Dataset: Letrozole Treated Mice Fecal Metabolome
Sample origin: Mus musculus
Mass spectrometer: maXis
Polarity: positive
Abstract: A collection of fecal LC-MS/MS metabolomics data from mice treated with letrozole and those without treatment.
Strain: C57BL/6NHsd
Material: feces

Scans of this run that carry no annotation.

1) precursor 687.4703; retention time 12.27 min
115.073	70
117.087	100
157.117	25
175.131	81
186.118	49
233.174	45
247.826	20
273.183	27
291.212	25
305.872	19
331.209	19
380.242	30
387.231	25
389.252	76
409.269	41
409.762	23
438.287	64
438.793	25
447.291	74
448.293	20
467.303	25
467.800	36
496.332	67
505.338	44
506.339	39
525.342	19
525.849	19
554.366	37
563.376	65
603.410	33
621.418	84
622.420	30
679.460	64
680.466	25
681.468	24
687.464	95

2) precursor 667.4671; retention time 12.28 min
99.074	16
117.088	67
133.076	14
175.127	37
177.105	23
186.117	13
216.921	16
218.917	18
226.949	100
233.175	32
244.150	12
247.828	15
255.156	13
291.216	46
311.201	12
337.096	13
341.211	23
351.893	19
353.080	14
356.222	12
362.924	26
389.251	13
409.785	12
419.253	15
445.275	12
447.284	28
482.822	19
496.328	15
504.318	19
505.338	14
518.339	12
533.357	21
545.861	12
609.379	13
621.415	13
641.434	13

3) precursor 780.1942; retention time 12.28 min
115.069	19
117.086	43
133.081	26
157.119	51
175.130	60
186.121	38
215.136	17
215.161	23
226.950	49
233.175	39
234.177	24
245.155	20
291.217	39
337.106	21
352.719	17
389.251	19
407.297	20
409.266	19
417.262	26
420.896	16
433.281	21
436.262	19
447.294	24
493.294	22
518.831	17
519.841	17
563.387	17
609.387	20
679.465	26
681.445	17
723.493	18
737.504	30
738.498	19
776.888	19
777.879	25
780.196	100

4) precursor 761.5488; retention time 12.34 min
115.071	42
117.087	71
137.102	13
157.118	52
175.130	100
176.135	15
186.121	35
206.134	15
215.145	20
233.173	93
234.177	26
244.164	16
264.182	18
273.206	13
291.214	15
299.726	12
313.195	15
317.213	16
331.223	15
333.189	16
349.258	25
361.218	12
389.248	33
425.317	15
445.229	28
447.292	34
467.804	13
477.300	14
505.328	17
555.361	14
563.378	32
621.422	23
652.427	13
679.461	23
737.504	17
761.558	15

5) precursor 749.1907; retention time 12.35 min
87.039	15
99.078	15
108.087	13
115.069	42
117.087	43
157.118	25
159.135	11
165.096	21
166.125	11
175.129	100
186.121	16
215.162	13
216.919	10
217.182	11
233.172	67
252.160	11
254.175	10
266.180	13
349.254	12
361.214	12
405.255	13
426.800	14
431.261	11
447.297	15
467.298	11
477.302	18
504.829	11
514.365	13
525.846	16
540.865	10
621.406	21
622.421	15
679.452	10
695.453	12
701.495	11
707.970	13

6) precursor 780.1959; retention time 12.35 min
99.076	25
115.070	44
117.088	61
157.119	71
175.132	72
186.121	47
197.111	24
226.947	43
233.173	100
374.227	29
380.246	32
409.261	25
432.770	22
435.259	24
438.284	34
461.290	25
467.311	22
487.327	25
490.307	41
493.290	27
505.327	25
519.337	28
551.335	32
563.377	29
577.368	29
609.379	22
667.421	30
725.471	24
737.471	25
738.501	22
739.482	29
776.543	21
777.871	42
778.208	21
778.547	22
780.192	74

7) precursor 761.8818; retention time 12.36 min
99.077	21
115.072	38
117.087	80
137.103	12
157.118	31
159.134	16
166.124	16
175.130	100
186.120	14
215.142	17
233.172	76
234.176	19
244.164	26
273.185	22
291.216	32
349.256	16
380.246	16
389.250	38
409.272	11
438.288	17
439.280	13
445.233	36
447.290	27
449.271	12
495.825	12
496.325	21
505.335	24
554.876	12
563.375	22
565.353	14
621.416	17
622.417	12
679.466	22
719.494	13
737.503	20
739.488	12

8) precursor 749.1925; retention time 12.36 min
87.041	13
97.059	14
99.078	17
115.072	13
117.086	59
157.117	15
166.126	13
175.129	100
177.131	17
195.147	14
215.141	17
215.161	14
226.950	17
233.172	66
292.219	13
371.240	15
372.267	12
389.250	14
395.250	13
397.261	13
405.241	29
418.285	14
433.278	23
447.309	16
460.306	15
505.333	14
521.325	13
523.390	14
549.367	14
579.366	16
580.395	13
593.385	18
621.417	30
665.431	19
737.492	18
747.217	14

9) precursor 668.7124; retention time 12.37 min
99.074	13
117.089	23
157.118	27
176.128	11
177.109	19
197.114	10
206.140	9
216.920	12
218.923	11
226.950	100
233.173	26
255.153	15
291.213	13
294.940	12
305.158	11
318.273	12
337.092	13
351.219	15
360.714	10
362.922	27
363.193	12
364.217	10
389.262	21
393.215	11
393.848	10
430.913	13
467.298	14
477.299	10
487.303	11
505.345	9
507.303	9
623.413	13
627.928	9
652.431	14
653.427	11
666.186	10

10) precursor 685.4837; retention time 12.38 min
108.080	18
117.088	66
137.102	18
157.118	57
175.130	95
186.121	85
195.148	18
215.143	34
233.173	100
244.163	51
273.183	33
291.216	25
302.207	25
313.197	20
331.215	20
380.246	36
389.249	61
409.264	62
409.771	40
438.287	47
438.787	29
445.274	22
447.292	91
448.292	26
467.305	32
496.330	20
496.833	20
505.336	65
506.336	32
525.352	24
563.374	69
564.381	18
621.419	55
622.413	21
679.462	65
680.467	20

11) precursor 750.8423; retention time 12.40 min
99.076	48
115.073	34
117.090	47
157.119	33
175.132	75
191.124	29
208.135	40
226.952	46
233.173	94
255.148	32
273.181	33
289.199	28
291.211	41
307.216	29
337.100	33
361.219	28
366.231	32
389.256	32
412.848	29
417.258	33
418.257	26
433.283	34
446.287	36
446.787	32
447.285	85
477.307	27
491.319	43
505.336	34
506.340	27
677.447	36
723.492	31
737.514	33
748.521	100
748.858	33
749.202	28
750.836	53

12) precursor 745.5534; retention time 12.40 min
115.071	40
117.086	79
133.084	25
157.118	57
158.123	24
159.134	12
161.115	11
175.131	76
191.127	18
206.135	11
215.161	13
226.954	16
233.173	100
234.171	20
267.177	25
281.187	21
291.216	25
302.209	17
349.260	12
405.249	14
407.298	14
425.311	15
435.294	12
447.288	16
465.365	14
467.309	11
505.343	15
579.367	14
580.394	12
619.402	12
621.427	22
646.481	11
649.432	13
679.464	15
690.492	14
695.483	13

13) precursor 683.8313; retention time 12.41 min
115.071	27
117.087	87
157.119	39
175.129	88
186.122	58
233.172	100
244.165	42
273.187	61
291.213	55
302.205	39
331.205	32
337.104	35
338.106	56
365.134	81
366.138	77
371.238	30
380.245	34
389.252	78
390.250	22
407.299	22
409.263	58
438.286	47
447.289	98
467.305	35
467.807	27
496.331	32
503.318	24
505.333	67
525.349	40
563.375	66
603.400	22
621.420	53
622.429	28
679.458	89
680.453	23
681.470	24

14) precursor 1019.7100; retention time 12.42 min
117.086	38
157.117	37
159.134	20
175.127	42
197.115	11
206.132	10
217.175	13
233.188	18
244.160	20
264.288	10
273.193	9
313.193	12
367.269	13
389.248	11
389.765	10
390.251	11
447.284	15
476.838	9
505.325	11
563.371	21
581.616	10
614.837	15
621.430	24
674.962	10
701.626	10
738.500	14
750.529	10
794.522	10
795.543	21
941.119	22
1008.720	13
1016.222	72
1016.732	100
1017.219	93
1017.718	31
1019.704	66

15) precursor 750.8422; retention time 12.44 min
115.071	27
117.086	71
175.126	27
176.135	17
197.110	43
206.135	17
215.139	34
226.949	26
233.172	68
273.186	32
291.212	29
323.900	19
348.245	16
388.235	18
402.255	19
417.778	18
433.267	18
438.294	16
447.299	28
463.291	22
477.303	17
482.316	25
504.327	25
505.342	17
506.336	22
521.327	22
563.374	23
579.375	18
621.412	23
637.418	19
651.426	18
679.460	29
709.479	16
737.502	36
748.852	17
750.842	100

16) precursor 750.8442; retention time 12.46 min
115.071	29
117.087	73
157.116	37
159.133	18
175.128	59
176.134	20
233.170	58
234.173	25
249.169	47
252.162	20
255.155	19
291.211	21
357.219	20
389.248	39
405.247	24
419.261	26
446.278	32
447.281	20
467.301	23
475.300	17
503.310	22
505.348	25
521.325	20
549.358	20
554.870	19
562.366	21
563.382	21
621.416	40
679.465	61
695.457	32
709.471	27
723.489	30
737.488	20
747.612	19
748.522	43
750.840	100

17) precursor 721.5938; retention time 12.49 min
115.070	8
117.084	9
151.099	7
173.111	5
175.133	5
226.951	14
266.135	6
267.170	6
293.188	6
325.216	5
327.323	6
337.102	14
338.107	6
343.950	6
346.190	5
365.130	5
382.293	6
409.253	6
431.261	6
460.286	6
484.376	5
488.283	5
489.322	9
503.313	6
504.364	7
606.924	6
608.416	6
621.419	9
622.758	8
666.440	5
679.455	8
682.462	5
701.461	12
701.803	8
718.712	5
721.594	100

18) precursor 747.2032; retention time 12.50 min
99.076	23
115.071	47
117.086	100
157.119	57
175.129	96
176.135	13
186.122	11
191.128	11
197.114	20
209.135	17
215.159	17
223.136	14
226.949	20
233.171	82
244.167	20
273.182	15
291.218	25
331.217	12
389.249	16
438.284	15
447.298	14
463.281	15
464.304	14
465.340	12
504.326	19
505.335	28
521.329	14
533.847	14
562.367	13
563.375	22
579.373	16
621.417	17
637.408	14
679.468	14
709.469	16
737.503	19

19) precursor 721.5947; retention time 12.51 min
101.053	4
115.071	6
117.088	7
175.131	9
226.948	9
233.175	6
239.130	5
288.011	4
291.208	6
337.106	8
364.754	4
381.107	4
381.288	5
397.228	4
409.262	5
415.933	5
438.295	5
445.274	5
447.320	4
480.332	4
491.310	5
496.316	5
505.316	5
518.341	5
534.843	5
621.415	8
663.441	6
686.181	5
701.470	7
701.806	5
702.163	8
702.217	5
703.959	5
719.217	4
719.498	5
721.594	100

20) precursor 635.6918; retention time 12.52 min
99.076	13
117.086	10
133.083	9
175.095	9
175.128	15
226.948	100
233.179	11
253.866	9
254.156	10
304.010	10
319.172	10
323.164	9
337.105	10
362.923	22
364.925	12
365.141	20
366.125	15
367.227	9
367.703	10
391.217	11
419.265	11
430.916	9
432.283	11
432.782	10
446.239	9
447.245	18
482.318	10
490.321	13
498.331	11
549.356	9
551.683	9
563.381	10
579.360	11
591.406	11
606.453	11
621.416	10

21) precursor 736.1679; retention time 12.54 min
115.072	21
117.087	92
157.116	51
175.129	70
186.119	23
226.950	100
233.176	53
234.175	23
288.185	18
291.215	18
361.217	20
362.934	25
419.262	28
420.261	20
424.267	48
424.775	23
430.908	24
431.283	23
447.294	29
453.292	20
467.315	26
477.293	20
481.304	22
487.322	23
495.331	22
525.853	19
548.355	20
563.375	24
593.386	23
594.383	23
633.425	19
679.461	35
709.452	21
710.467	23
734.177	21
736.165	90

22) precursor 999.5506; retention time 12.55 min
337.103	100
338.106	18
339.110	3
685.434	11
686.439	9

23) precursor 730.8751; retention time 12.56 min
87.038	17
99.078	25
115.070	78
117.087	95
118.091	15
157.118	38
175.129	100
186.123	23
204.153	20
226.952	31
231.154	15
233.172	93
234.178	15
251.183	18
273.184	19
291.215	21
317.217	16
361.221	31
389.248	25
402.255	16
419.257	20
430.913	18
447.307	19
491.310	19
491.336	15
496.322	21
505.336	28
511.334	14
535.345	23
593.394	33
598.407	20
621.419	17
651.424	20
679.453	22
686.446	17
709.464	26

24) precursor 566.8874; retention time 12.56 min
119.004	6
151.004	5
158.960	13
175.128	4
177.124	6
191.125	6
200.951	5
226.950	100
227.953	11
228.951	4
230.972	5
238.900	5
251.099	5
251.134	4
258.001	5
281.294	6
284.810	6
294.933	5
295.897	4
295.940	4
296.945	7
298.986	6
311.292	5
314.187	5
328.337	4
362.921	10
365.132	8
402.260	5
406.243	4
422.851	7
429.292	4
446.808	5
453.287	6
509.326	5
550.558	5
564.382	4

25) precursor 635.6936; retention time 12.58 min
87.978	8
108.084	10
115.071	16
117.090	14
175.128	14
177.108	13
195.125	8
204.147	7
226.949	100
233.175	13
291.213	12
325.894	9
326.204	9
331.217	10
337.098	15
345.711	7
358.719	7
362.930	13
365.132	12
408.256	8
430.914	13
432.766	7
455.301	8
459.291	9
482.811	9
491.314	8
498.296	7
510.336	7
564.378	9
567.331	9
585.908	7
591.469	7
606.408	9
615.921	8
622.410	7
633.674	8

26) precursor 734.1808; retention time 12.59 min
99.075	23
115.070	33
117.086	76
137.104	26
157.120	77
175.130	100
205.140	32
226.950	34
233.172	69
235.155	17
244.163	40
263.183	16
273.183	26
291.213	15
302.202	20
361.216	29
362.921	26
371.239	19
389.259	15
419.261	27
430.915	16
438.287	21
447.295	33
453.282	16
477.302	29
482.827	15
496.327	21
496.830	28
505.329	31
549.357	14
563.373	16
593.385	40
651.420	15
679.459	30
709.460	15
732.521	14

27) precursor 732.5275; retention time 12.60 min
108.083	16
115.072	43
117.087	48
137.101	22
157.117	35
166.123	26
175.129	67
176.137	20
186.120	21
215.141	40
226.949	18
233.173	100
244.163	19
291.215	24
294.877	21
317.204	16
337.104	22
361.223	25
362.930	30
409.262	23
424.295	18
433.273	22
447.285	42
453.290	24
465.329	20
477.303	17
525.864	19
563.384	37
569.369	16
594.386	19
621.414	27
651.427	22
679.456	33
709.475	27
710.471	17
732.533	19

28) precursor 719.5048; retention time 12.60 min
99.075	39
103.071	26
117.085	36
159.132	19
175.128	65
177.146	22
215.146	34
233.174	100
237.154	26
242.918	26
243.177	23
273.189	29
284.879	19
291.214	23
294.247	22
313.190	27
337.099	29
341.301	30
408.284	21
409.263	29
447.297	37
460.802	28
496.339	29
505.330	46
524.338	19
541.345	29
545.378	25
575.387	23
576.402	20
607.393	20
621.909	27
679.458	26
681.430	23
713.424	25
717.144	19
719.508	34

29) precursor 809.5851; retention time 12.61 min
100.080	14
115.070	37
117.084	66
147.100	15
157.118	46
158.123	12
175.129	100
177.138	17
186.118	11
201.127	15
215.161	15
226.943	14
233.170	93
234.176	14
255.154	13
263.183	11
273.203	12
291.208	30
317.208	12
375.229	11
424.276	23
456.309	12
463.299	14
489.312	12
496.324	15
505.330	12
621.418	15
637.402	14
651.451	12
717.923	12
720.533	11
756.488	13
795.531	12
796.565	12
797.528	12
807.561	11

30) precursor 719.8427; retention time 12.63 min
108.081	26
115.070	24
117.087	72
118.090	24
133.082	18
157.118	100
175.130	50
214.140	19
233.026	17
233.173	74
243.154	26
248.164	17
264.182	16
290.873	20
306.704	18
341.308	34
349.256	28
353.224	16
379.923	17
381.230	21
389.247	36
431.285	35
433.276	17
447.292	20
454.977	19
460.299	27
491.315	17
492.322	17
549.358	19
563.382	20
607.394	18
620.407	17
621.407	26
627.350	17
665.449	26
679.480	23

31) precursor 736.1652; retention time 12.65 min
99.075	28
115.070	29
117.088	39
157.118	45
175.130	22
226.946	59
230.150	20
233.169	41
234.179	16
235.158	30
244.164	16
335.207	13
343.212	17
362.924	27
380.245	14
386.244	16
389.244	17
395.245	14
409.264	24
415.264	15
419.261	15
420.272	14
424.773	13
447.288	29
505.338	27
511.330	25
535.334	15
540.350	16
563.380	24
593.389	16
598.390	18
651.427	20
679.458	17
680.459	17
681.460	14
736.168	100

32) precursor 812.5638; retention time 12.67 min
99.078	31
115.072	38
117.087	85
119.090	14
133.082	25
147.096	17
157.118	16
175.130	100
185.116	18
186.118	23
209.136	15
215.163	15
216.168	12
226.955	16
233.170	62
244.165	24
245.158	15
291.213	25
331.251	16
349.246	17
362.927	19
383.264	13
395.250	14
419.252	13
464.822	13
477.327	12
505.339	18
515.342	18
521.328	14
531.380	13
599.385	13
653.409	15
666.451	23
753.493	13
810.540	17
810.911	13

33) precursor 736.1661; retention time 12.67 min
99.075	54
115.073	40
117.087	71
157.119	38
159.133	31
175.129	55
186.119	31
197.113	43
215.144	49
226.949	51
233.172	56
273.185	26
281.191	27
291.214	40
313.195	29
361.218	50
362.922	38
389.246	28
419.260	32
424.271	38
447.286	54
448.295	27
453.287	42
481.305	39
482.311	50
482.812	27
545.364	25
563.371	26
569.875	46
593.396	27
621.413	31
651.426	56
652.440	27
679.460	44
709.474	35
736.159	100

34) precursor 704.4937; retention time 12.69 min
87.038	4
115.068	4
117.087	15
133.082	4
157.117	15
175.126	10
175.146	6
186.122	6
204.152	3
226.948	16
233.171	21
255.162	4
267.171	3
273.183	6
284.202	3
337.106	4
362.925	7
365.135	100
366.138	20
389.252	6
409.279	4
409.769	4
429.275	4
430.917	12
447.295	6
453.850	3
496.325	3
504.314	5
505.332	5
525.343	3
563.378	6
599.390	3
621.422	5
701.485	9
701.819	7
702.490	4

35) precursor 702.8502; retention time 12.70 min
99.077	25
115.072	11
117.088	67
133.081	13
157.118	43
163.077	15
166.128	15
175.129	55
177.113	23
197.107	17
223.805	11
226.949	55
233.172	44
267.168	12
271.192	11
291.215	25
331.211	15
331.245	13
337.102	19
362.923	38
365.133	100
380.245	14
429.279	11
430.920	20
438.787	11
447.292	33
489.858	11
496.329	28
503.305	14
505.316	17
526.337	15
563.384	30
621.423	28
622.422	14
665.412	12
679.466	16

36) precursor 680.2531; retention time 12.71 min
117.087	2
233.172	4
337.103	37
338.107	11
365.134	100
366.137	25
367.140	2
447.293	3
505.336	3
563.372	3

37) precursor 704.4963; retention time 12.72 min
117.087	12
133.083	3
157.118	9
159.130	4
175.029	3
175.129	9
186.124	5
226.946	15
233.174	12
234.172	3
244.164	4
247.828	4
251.185	3
264.851	3
291.217	5
351.224	3
362.930	5
365.134	100
366.141	8
389.258	6
409.266	7
430.911	10
438.277	3
447.298	4
467.321	4
503.325	3
505.331	9
506.335	3
563.388	5
621.418	7
623.382	3
679.452	3
701.463	5
701.808	3
702.139	5
702.495	4

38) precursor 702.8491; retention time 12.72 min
99.075	13
101.092	25
115.072	19
117.087	46
157.118	30
175.132	58
176.133	23
197.109	12
226.948	62
233.168	41
244.158	12
273.201	12
287.087	11
291.209	22
292.218	11
337.098	13
351.222	11
362.925	28
365.134	100
389.250	13
391.240	13
407.304	12
409.268	14
418.283	14
430.907	37
445.274	16
447.290	15
465.350	11
487.318	11
503.319	11
505.324	18
506.335	13
563.366	23
622.418	10
679.464	22
680.464	10

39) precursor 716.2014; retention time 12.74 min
97.058	14
99.076	35
108.084	14
115.071	55
117.088	79
137.100	15
157.119	23
175.129	100
188.141	14
197.111	14
215.143	25
233.172	61
234.174	19
237.155	17
244.165	16
262.192	16
291.219	19
349.247	18
350.724	17
375.235	14
419.269	16
431.270	26
433.271	32
438.284	15
447.290	43
487.328	15
491.311	18
505.343	26
518.830	16
547.343	17
549.360	28
553.345	16
563.383	23
621.431	15
665.439	18
679.461	19

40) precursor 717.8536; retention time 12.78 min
115.071	36
117.087	100
157.121	48
175.130	97
179.114	26
186.121	64
215.145	30
233.172	69
234.175	21
255.150	19
291.215	37
292.220	17
331.239	16
349.255	18
359.317	18
371.268	17
375.232	25
389.250	31
402.264	25
425.305	20
431.283	31
433.268	20
447.289	35
447.330	19
467.311	20
491.318	34
496.332	22
505.336	29
518.351	26
525.354	33
549.359	30
563.373	47
576.391	20
608.410	29
621.417	52
679.463	21
